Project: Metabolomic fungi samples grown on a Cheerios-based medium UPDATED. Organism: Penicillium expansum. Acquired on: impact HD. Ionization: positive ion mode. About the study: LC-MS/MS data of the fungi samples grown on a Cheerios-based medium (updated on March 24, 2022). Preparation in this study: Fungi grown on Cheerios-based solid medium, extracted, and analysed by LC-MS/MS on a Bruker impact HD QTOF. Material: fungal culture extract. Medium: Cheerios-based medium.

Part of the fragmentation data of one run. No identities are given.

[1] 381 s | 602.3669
mz,intensity
602.370,100
123.041,42
181.084,41
197.077,41
329.156,40
209.080,36
255.121,35
313.162,34
251.111,33
353.175,33
311.147,31
279.104,30
123.081,29
97.066,29
267.122,28
105.033,27
137.058,27
237.100,26
295.152,26
113.059,25
195.097,25
548.317,24
295.117,24
543.398,23
139.075,23
297.132,21
321.120,21
325.153,20

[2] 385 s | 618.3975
mz,intensity
618.395,100
616.381,71
540.005,30
615.454,12
562.335,11
477.986,11
558.015,10
369.170,10
181.082,9
123.041,8
329.159,8
295.100,7
195.100,7
255.119,7
105.033,6
197.078,6
209.079,6
475.994,6
455.989,6
560.323,5
393.973,5
313.164,5
111.078,5
413.975,4
313.124,4
223.094,4
179.069,4
415.970,4

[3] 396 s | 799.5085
mz,intensity
799.508,100
407.240,44
488.298,32
663.406,13
408.245,11
489.303,8
279.156,7
664.412,6
151.073,4
123.041,3
219.122,3
393.315,2
202.049,2
266.149,2
221.114,2
184.072,2
223.094,1
197.077,1
255.118,1
280.164,1
295.146,1
209.076,1
123.081,1
404.185,1
409.245,1
193.083,1
137.059,1
386.181,1

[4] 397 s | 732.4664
mz,intensity
732.466,100
730.450,7
676.403,5
677.407,2
602.329,1

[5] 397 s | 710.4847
mz,intensity
330.134,100
376.140,100
348.144,81
284.128,74
302.139,68
286.144,48
386.196,41
394.150,35
404.207,31
358.129,27
314.139,26
312.124,26
332.149,25
377.144,22
450.213,21
358.201,21
331.137,20
304.154,16
256.133,16
303.143,16
285.133,16
349.147,15
260.128,15
506.275,14
287.148,12
276.160,11
258.148,11
274.144,10

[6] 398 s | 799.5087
mz,intensity
578.352,100
799.509,86
652.430,46
504.282,43
577.345,41
503.273,36
429.205,35
579.361,26
488.300,23
184.072,23
407.240,23
123.042,22
209.076,22
409.308,21
448.215,20
430.204,19
651.417,18
311.147,18
255.120,17
401.205,16
137.056,15
653.422,15
197.079,15
181.083,14
193.083,13
431.193,12
402.211,12
411.211,12

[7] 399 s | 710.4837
mz,intensity
284.128,100
330.133,86
386.197,70
358.201,65
374.124,61
376.139,58
302.139,51
348.144,46
460.269,37
286.144,35
260.092,30
256.132,26
430.186,21
387.201,21
346.129,21
328.118,21
358.127,20
285.131,20
384.181,19
312.122,18
404.208,18
179.034,18
394.150,18
303.139,17
359.203,17
300.120,17
356.115,16
375.126,16

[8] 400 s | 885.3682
mz,intensity
885.374,100
119.085,57
767.290,47
689.243,40
807.323,35
649.213,23
768.296,22
808.329,21
181.082,17
690.244,15
377.061,15
651.404,15
137.057,15
255.122,13
571.170,13
495.127,13
120.088,12
209.078,12
237.109,11
650.215,11
123.041,10
193.086,9
415.193,9
195.100,8
443.224,7
91.055,7
179.068,7
691.246,7

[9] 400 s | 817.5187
mz,intensity
817.520,100
409.310,17
123.041,6
181.083,6
410.314,6
377.318,5
814.528,4
253.108,4
195.098,4
285.187,3
295.152,3
255.120,3
137.058,3
197.076,3
329.157,3
253.140,3
761.463,3
267.117,3
209.078,3
311.148,3
189.090,3
762.454,2
237.111,2
284.177,2
815.526,2
97.066,2
271.114,2
499.251,2

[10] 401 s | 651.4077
mz,intensity
651.408,100
649.392,75
595.346,8
593.331,8
123.042,5
137.057,4
223.094,4
197.077,4
349.198,3
255.124,3
329.155,3
235.125,3
122.097,3
367.171,3
237.108,3
195.099,3
137.095,3
351.175,3
295.154,2
163.073,2
205.085,2
279.153,2
181.084,2
109.102,2
193.083,2
183.061,2
293.136,2
590.400,2

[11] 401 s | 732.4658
mz,intensity
732.465,100
730.451,34
676.402,5
123.042,4
255.120,4
137.056,3
677.405,3
195.099,2
674.386,2
279.156,2
329.159,2
385.182,2
387.198,2
341.160,2
237.111,2
181.086,2
415.197,2
223.095,1
463.283,1
397.183,1
427.234,1
235.131,1
729.526,1
602.326,1
675.393,1
295.153,1
283.116,1
239.087,1

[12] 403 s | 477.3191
mz,intensity
477.318,100
153.055,55
171.066,36
365.196,20
475.411,17
417.299,15
305.174,12
475.342,12
125.059,11
122.097,10
135.044,10
417.372,7
123.040,6
123.078,6
197.078,5
237.109,5
366.196,5
418.294,4
139.074,4
99.041,4
137.057,4
267.115,4
209.080,4
195.100,4
474.361,4
193.084,4
115.076,4
109.103,4

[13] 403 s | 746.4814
mz,intensity
746.481,100
744.466,81
690.419,5
688.404,5
689.406,2
255.118,2

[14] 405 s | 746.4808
mz,intensity
746.481,100
744.466,62
690.421,6
688.403,4
255.120,3
123.040,3
691.421,2
353.158,2
357.154,2
195.098,2
197.078,2
209.080,2
355.174,2
355.136,2
663.403,1
137.055,1
223.093,1
253.103,1
689.404,1

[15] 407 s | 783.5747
mz,intensity
393.298,100
413.266,68
394.301,24
414.269,16
301.142,6
780.468,6
395.301,3
184.074,3
781.472,2
415.279,2

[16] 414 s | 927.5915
mz,intensity
927.594,100
407.240,22
616.383,15
617.387,6
219.123,5
266.151,5
279.157,4
408.246,4
663.410,4
209.079,4
123.042,3
137.055,3
705.435,2
311.146,2
197.078,2
347.206,2
237.111,2
925.613,2
181.083,2
151.073,2
618.386,2
255.121,2
497.233,2
223.093,2
597.446,2
664.407,2
706.445,2
353.158,2

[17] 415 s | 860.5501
mz,intensity
860.550,100
858.535,7
804.486,3
805.494,1

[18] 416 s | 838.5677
mz,intensity
402.155,100
384.145,49
448.162,46
458.217,42
356.149,37
420.167,36
514.280,31
403.158,24
504.225,23
430.150,22
374.160,22
338.139,21
459.221,16
385.147,15
440.207,15
532.291,13
476.228,11
515.286,11
412.210,10
328.155,10
310.145,10
421.170,10
449.162,9
634.357,9
340.153,9
357.152,9
430.223,8
486.213,8

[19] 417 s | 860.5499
mz,intensity
860.550,100
858.534,24
804.489,3
805.492,1
802.474,1

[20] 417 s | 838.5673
mz,intensity
402.154,100
458.217,55
384.145,52
514.280,43
448.161,42
356.148,40
338.141,32
420.168,29
440.205,23
374.162,23
430.150,20
504.223,17
403.160,16
385.149,15
459.221,15
588.352,15
412.210,14
430.224,14
486.289,13
515.281,13
357.153,13
310.143,12
438.192,11
476.226,11
532.292,11
449.167,11
328.154,10
441.210,10

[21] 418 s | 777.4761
mz,intensity
777.477,100
723.427,7
721.418,5
724.438,4
774.517,4
722.416,3
367.105,3
775.519,3
255.120,3
321.098,3
123.042,3
433.224,2
181.084,2
377.159,2
423.166,2
237.108,2
385.183,2
283.115,2
253.105,2
197.077,1
193.083,1
351.190,1
183.062,1
649.347,1
459.218,1
251.126,1
295.119,1
313.158,1

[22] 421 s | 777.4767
mz,intensity
777.476,100
721.413,5
723.429,4
774.511,2
123.041,2
722.414,2
255.120,2
775.517,2
724.434,2
279.156,2
181.085,1
257.081,1
331.156,1
195.098,1
209.079,1
137.057,1
237.110,1
703.413,1
197.079,1
405.226,1
223.092,1
507.297,1
665.354,1
649.353,1
479.304,1
647.329,1
139.072,1
267.124,1

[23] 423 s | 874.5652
mz,intensity
874.565,100
872.550,85
816.487,4
818.504,3
123.042,2

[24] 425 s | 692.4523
mz,intensity
692.452,100
123.042,24
251.091,23
202.049,21
137.059,21
689.477,20
329.154,20
255.123,15
385.184,15
387.200,12
181.082,12
197.078,12
209.081,12
97.064,12
313.167,11
195.101,11
223.095,11
445.222,10
211.093,10
253.104,10
179.066,9
279.158,9
351.179,9
253.139,9
447.319,8
377.268,8
237.107,8
333.094,8

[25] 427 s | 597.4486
mz,intensity
597.449,100
319.225,38
320.229,8
181.084,4
123.040,4
295.151,4
209.079,3
122.096,3
195.098,3
313.161,2
137.057,2
341.155,2
329.161,2
295.113,2
321.230,2
279.119,2
237.109,2
323.148,2
245.153,2
317.207,2
255.121,2
197.078,2
223.091,2
291.156,2
179.068,2
337.161,1
309.132,1
225.073,1

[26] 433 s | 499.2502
mz,intensity
123.040,100
181.083,92
237.111,70
137.058,56
255.120,55
197.078,54
209.079,47
251.123,43
325.159,41
295.151,38
179.106,37
122.096,34
177.089,32
195.097,32
253.102,31
193.082,30
267.122,29
369.190,27
179.068,27
497.244,27
293.137,26
225.072,25
499.248,24
239.093,23
249.109,23
311.143,23
223.097,23
164.076,22

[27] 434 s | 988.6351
mz,intensity
988.634,100
986.617,10
932.569,1
123.039,1
137.055,1
933.569,1
209.077,1

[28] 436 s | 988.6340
mz,intensity
988.634,100
986.619,16
932.572,2
123.042,1

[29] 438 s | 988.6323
mz,intensity
988.632,100
986.618,44
255.121,3
195.100,2
123.041,2
181.081,2
237.111,2
239.090,2
311.139,2
223.089,2
209.078,2
511.251,2
381.188,2
515.244,2
253.102,2
267.123,2
123.078,1
164.080,1
557.291,1
137.056,1
323.145,1
253.140,1
930.567,1
459.216,1
986.497,1
411.203,1
497.247,1
427.229,1

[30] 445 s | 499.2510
mz,intensity
123.041,100
255.120,89
181.084,86
137.057,74
253.105,61
122.095,60
223.095,51
237.109,51
183.063,48
179.067,48
251.126,47
193.084,47
295.152,47
235.131,46
195.098,45
164.079,43
179.106,41
197.078,39
497.419,39
177.090,32
121.061,32
309.166,31
163.074,30
311.145,30
139.073,29
165.051,28
293.133,28
239.123,26

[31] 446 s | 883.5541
mz,intensity
883.554,100
123.041,2
827.493,2
255.120,2
267.121,2
209.078,2
195.097,2
828.489,1
197.077,1
223.096,1
881.549,1
269.137,1
211.095,1
253.140,1
295.149,1
193.083,1
283.112,1
165.051,1
383.184,1
239.091,1
439.228,1
437.207,1
385.163,1
443.227,1
253.098,1
221.115,1
295.120,1
329.157,1

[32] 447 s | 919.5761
mz,intensity
919.576,100
863.512,2
864.513,1
123.041,1
237.109,1
181.084,1

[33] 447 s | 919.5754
mz,intensity
919.576,100
863.515,2
864.518,1
195.097,1
123.041,1
341.156,1

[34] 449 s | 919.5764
mz,intensity
919.576,100
863.510,2
864.517,1
123.040,1
916.606,1
266.148,1
341.157,1
181.082,1
917.624,1
137.058,1

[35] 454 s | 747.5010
mz,intensity
747.501,100
745.486,9
691.437,3
137.057,2
255.118,2
745.550,2
123.040,2
181.084,2
385.180,2
197.074,2
693.449,2
195.100,1
329.158,1
122.097,1
311.142,1
253.101,1
209.077,1
177.088,1
211.092,1
387.198,1
443.224,1
393.190,1
369.188,1
403.199,1
223.095,1
319.188,1
692.434,1
295.152,1

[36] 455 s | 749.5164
mz,intensity
749.517,100
747.502,66
693.454,3
691.436,3
746.492,3
137.057,2
123.040,1

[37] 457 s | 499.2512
mz,intensity
123.041,100
181.084,90
237.110,64
195.098,60
137.056,46
197.080,46
255.121,45
179.068,42
235.130,40
295.151,37
122.097,29
179.105,29
183.061,28
163.072,28
369.188,23
239.091,23
253.141,22
251.124,21
223.094,21
138.066,21
193.082,21
253.103,21
123.079,20
165.052,20
251.161,20
239.124,20
267.123,19
309.128,19

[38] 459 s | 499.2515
mz,intensity
123.041,100
181.084,85
237.109,59
255.121,55
195.100,45
209.079,40
295.153,39
253.104,38
122.095,38
197.077,35
267.118,34
183.063,33
499.250,32
177.088,31
139.073,30
137.056,30
251.124,29
307.154,27
253.141,25
239.124,25
193.082,24
179.105,24
367.173,23
309.164,21
121.063,21
123.079,20
163.074,20
165.091,19

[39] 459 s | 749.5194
mz,intensity
749.518,100
747.505,27
251.089,6
387.201,5
385.184,5
255.120,5
237.112,5
209.079,4
123.042,4
193.082,3
181.082,3
195.098,3
197.078,3
329.158,3
311.146,3
747.388,3
693.451,3
137.056,3
223.099,2
211.093,2
403.194,2
415.192,2
183.065,2
687.483,2
267.124,2
381.190,2
369.189,2
443.228,2

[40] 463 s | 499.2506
mz,intensity
123.042,100
237.109,72
181.081,69
122.094,56
255.123,50
209.078,48
137.057,47
195.099,45
251.125,45
193.082,44
253.106,38
295.152,35
179.106,34
235.130,34
497.270,31
223.093,31
267.119,30
121.063,28
499.252,27
179.068,26
253.139,26
163.074,26
239.088,25
311.147,25
325.156,25
293.171,25
251.088,24
309.164,23

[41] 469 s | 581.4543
mz,intensity
581.457,100
122.095,25
123.041,22
306.278,18
181.084,16
295.154,12
223.093,12
237.108,11
301.217,10
267.121,10
255.118,10
183.062,10
253.104,10
341.155,10
251.122,9
263.123,9
195.098,9
207.099,9
335.184,8
309.172,8
579.346,8
307.153,8
235.131,8
381.186,7
309.132,7
277.144,7
311.149,7
191.067,7

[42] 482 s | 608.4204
mz,intensity
608.421,100
605.423,20
123.042,15
606.427,13
255.122,12
137.057,11
181.083,10
295.152,9
122.095,8
329.156,8
237.109,7
321.171,7
193.082,7
293.138,7
265.104,6
323.148,6
197.077,6
351.147,6
195.098,5
253.108,5
337.166,5
223.091,5
365.160,5
179.068,5
277.144,5
369.189,4
279.119,4
277.175,4

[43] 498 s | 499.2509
mz,intensity
123.040,100
237.109,79
195.100,68
255.120,57
181.082,44
122.097,42
179.067,42
177.089,41
295.152,40
311.146,34
497.262,32
309.162,30
499.250,30
137.057,30
277.140,29
179.102,28
251.126,27
369.188,26
253.103,25
267.119,24
121.062,23
197.077,22
325.161,22
367.175,22
183.063,22
209.077,21
125.018,21
235.130,21

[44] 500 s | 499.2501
mz,intensity
123.041,100
181.084,95
237.109,67
137.057,54
255.120,53
295.153,50
251.126,44
197.078,43
193.084,43
253.140,41
497.265,37
179.070,36
499.243,34
209.078,34
122.095,32
223.091,29
497.243,29
165.050,27
183.063,27
235.129,25
221.114,25
307.150,25
369.190,23
179.104,23
121.063,22
195.097,22
177.088,21
293.136,21

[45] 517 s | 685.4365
mz,intensity
685.436,100

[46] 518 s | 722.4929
mz,intensity
685.436,100
551.328,21
686.440,20
495.266,19
607.391,17
663.455,11
552.331,8
608.395,8
496.271,5
664.458,5
439.204,3

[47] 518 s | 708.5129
mz,intensity
687.475,100
551.329,82
607.393,82
663.455,65
495.268,47
688.476,37
664.457,26
669.461,23
496.268,21
608.394,21
552.331,20
439.205,11
255.120,10
137.054,9
193.086,9
329.159,8
609.398,8
237.111,7
670.470,7
209.079,6
138.062,6
387.196,6
123.041,6
267.119,6
689.476,5
379.170,5
686.467,5
293.134,5

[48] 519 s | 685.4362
mz,intensity
685.436,100
123.041,1

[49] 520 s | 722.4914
mz,intensity
685.437,100
686.437,19
551.327,11
495.262,10
607.392,9
663.455,7
608.399,4
137.056,4
552.329,3
496.271,3
255.120,3
664.460,3
197.078,3
123.040,3
439.203,2
195.099,2
385.182,2

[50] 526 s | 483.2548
mz,intensity
122.097,100
237.109,90
123.041,76
235.131,63
137.057,58
195.100,51
181.082,47
209.078,44
251.125,43
295.151,42
351.179,39
179.069,32
253.108,30
121.063,30
483.256,30
223.096,29
193.084,27
179.103,27
267.118,26
279.160,25
283.114,25
481.277,24
177.090,24
313.169,24
239.086,24
481.462,22
481.238,22
353.195,21

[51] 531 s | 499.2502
mz,intensity
123.042,100
195.099,65
181.082,55
209.078,52
179.066,41
179.105,37
237.108,35
497.269,35
197.076,35
309.170,33
369.190,33
293.136,33
255.116,33
295.154,30
193.085,30
239.122,29
137.056,27
253.105,26
367.169,26
237.149,26
183.062,25
221.114,24
267.120,23
251.124,21
121.061,20
223.098,19
122.095,19
177.089,19
